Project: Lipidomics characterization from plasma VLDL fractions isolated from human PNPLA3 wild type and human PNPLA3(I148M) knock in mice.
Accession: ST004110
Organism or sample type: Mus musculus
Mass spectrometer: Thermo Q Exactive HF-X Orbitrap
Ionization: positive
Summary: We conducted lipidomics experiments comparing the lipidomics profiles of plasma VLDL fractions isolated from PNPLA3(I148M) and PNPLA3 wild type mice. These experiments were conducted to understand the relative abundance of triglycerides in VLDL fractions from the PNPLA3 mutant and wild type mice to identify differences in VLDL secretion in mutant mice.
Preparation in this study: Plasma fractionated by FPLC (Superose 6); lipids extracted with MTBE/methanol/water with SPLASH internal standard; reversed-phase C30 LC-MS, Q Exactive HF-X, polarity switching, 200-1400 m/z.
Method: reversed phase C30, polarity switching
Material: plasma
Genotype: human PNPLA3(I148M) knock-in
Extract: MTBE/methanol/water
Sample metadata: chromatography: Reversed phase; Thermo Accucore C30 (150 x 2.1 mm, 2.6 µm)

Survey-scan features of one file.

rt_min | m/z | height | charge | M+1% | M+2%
1.01 | 434.6909 | 9.8e4 | - | - | -
1.01 | 382.7667 | 9.6e4 | - | - | -
1.03 | 244.0346 | 1.2e5 | - | - | -
1.03 | 303.1413 | 9.5e4 | - | - | -
1.03 | 335.9781 | 8.6e4 | - | - | -
1.03 | 294.9388 | 8.5e4 | - | - | -
1.04 | 341.2662 | 2.7e5 | - | - | -
1.04 | 369.2977 | 1.6e5 | - | - | -
1.04 | 217.0856 | 1.4e5 | - | - | -
1.04 | 203.0080 | 9.9e4 | - | - | -
1.04 | 231.0841 | 9.3e4 | - | - | -
1.06 | 259.1152 | 2.4e5 | - | - | -
1.06 | 457.2773 | 2.0e5 | - | - | -
1.06 | 425.2873 | 1.7e5 | - | - | -
1.06 | 298.1861 | 1.1e5 | - | - | -
1.06 | 210.1113 | 9.7e4 | - | - | -
1.07 | 257.0996 | 3.0e5 | - | - | -
1.07 | 245.1354 | 2.3e5 | - | - | -
1.07 | 296.1705 | 2.2e5 | - | - | -
1.07 | 215.0793 | 1.5e5 | - | - | -
1.07 | 251.1116 | 1.1e5 | - | - | -
1.07 | 226.1651 | 1.1e5 | - | - | -
1.07 | 210.1341 | 1.0e5 | - | - | -
1.07 | 273.1311 | 9.9e4 | - | - | -
1.07 | 284.1706 | 8.8e4 | - | - | -
1.09 | 229.1046 | 2.4e5 | - | - | -
1.09 | 202.2166 | 2.0e5 | - | - | -
1.09 | 209.2013 | 1.3e5 | - | - | -
1.10 | 287.1465 | 1.7e5 | - | - | -
1.10 | 241.1046 | 1.5e5 | - | - | -
1.10 | 249.1097 | 9.9e4 | - | - | -
1.10 | 269.0995 | 8.9e4 | - | - | -
1.12 | 209.1008 | 3.1e5 | - | - | -
1.13 | 271.1151 | 1.6e5 | - | - | -
1.13 | 259.1514 | 1.6e5 | - | - | -
1.13 | 242.1750 | 1.4e5 | - | - | -
1.13 | 288.1803 | 1.1e5 | - | - | -
1.13 | 224.1497 | 1.0e5 | - | - | -
1.13 | 268.1097 | 9.8e4 | - | - | -
1.13 | 237.1104 | 9.0e4 | - | - | -
